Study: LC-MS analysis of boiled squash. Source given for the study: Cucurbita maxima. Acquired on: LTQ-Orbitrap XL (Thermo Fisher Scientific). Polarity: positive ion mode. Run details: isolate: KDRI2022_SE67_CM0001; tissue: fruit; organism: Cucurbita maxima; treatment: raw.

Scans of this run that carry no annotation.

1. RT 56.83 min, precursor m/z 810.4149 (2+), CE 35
m/z: 407.285 421.474 456.254 571.220 666.129 679.844 680.613 722.679 728.266 736.245 736.917 741.312 751.013 777.331 780.444 788.000 793.324 794.273 801.649 994.580 995.458 1065.403 1066.587 1164.478 1165.508 1221.661 1222.492 1261.348
rel. int.: 6 13 10 9 39 100 24 35 21 81 100 8 7 6 6 36 10 6 31 6 7 23 11 53 17 14 8 7

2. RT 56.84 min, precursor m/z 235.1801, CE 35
m/z: 85.999 87.107
rel. int.: 100 5

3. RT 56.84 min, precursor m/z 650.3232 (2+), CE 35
m/z: 344.258 430.412 511.450 512.342
rel. int.: 5 4 100 9

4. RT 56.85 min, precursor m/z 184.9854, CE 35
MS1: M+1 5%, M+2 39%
m/z: 139.897 140.997 142.025 143.847 144.998
rel. int.: 4 82 4 100 5

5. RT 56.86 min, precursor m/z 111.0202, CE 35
m/z: 51.050 70.056 108.087
rel. int.: 13 10 100

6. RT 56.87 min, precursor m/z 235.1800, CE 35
m/z: 85.992 87.032
rel. int.: 100 5

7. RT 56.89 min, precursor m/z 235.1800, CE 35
m/z: 86.018 87.115
rel. int.: 100 4

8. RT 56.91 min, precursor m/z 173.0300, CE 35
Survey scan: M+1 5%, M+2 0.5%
m/z: 131.958 149.824
rel. int.: 100 4

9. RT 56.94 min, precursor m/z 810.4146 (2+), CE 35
m/z: 308.224 538.267 666.031 679.360 679.971 722.339 723.034 727.615 736.424 787.964 792.872 793.492 801.694 994.415 1065.470 1164.457 1165.531 1221.522 1222.477 1358.542
rel. int.: 3 2 14 3 50 11 4 6 100 20 5 7 7 6 11 26 6 14 4 2

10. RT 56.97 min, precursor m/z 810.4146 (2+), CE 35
m/z: 308.215 456.278 665.944 679.794 680.444 722.470 727.976 735.860 736.468 787.859 788.526 793.331 801.719 994.369 1065.380 1066.576 1164.438 1165.449 1221.464 1222.516
rel. int.: 3 2 16 41 12 15 4 5 100 16 3 10 8 6 10 2 27 6 12 3

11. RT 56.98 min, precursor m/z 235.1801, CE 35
m/z: 86.049 87.163
rel. int.: 100 5

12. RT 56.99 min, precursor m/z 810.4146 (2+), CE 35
m/z: 308.304 666.047 671.148 679.772 680.426 722.490 727.694 736.454 787.870 788.490 793.204 801.403 802.036 994.383 1065.419 1066.386 1164.519 1165.495 1221.550 1222.535
rel. int.: 3 14 3 46 11 17 5 100 12 3 8 4 3 5 10 3 22 6 10 3

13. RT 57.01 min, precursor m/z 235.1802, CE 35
m/z: 86.039 87.031
rel. int.: 100 5

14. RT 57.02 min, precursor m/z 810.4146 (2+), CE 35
m/z: 308.148 666.027 671.305 679.799 680.415 722.541 727.607 736.485 788.075 792.781 793.504 801.319 802.033 994.389 1065.361 1066.372 1164.418 1165.529 1221.509 1222.594
rel. int.: 3 17 2 45 14 15 4 100 19 4 5 4 3 5 9 3 26 8 12 2
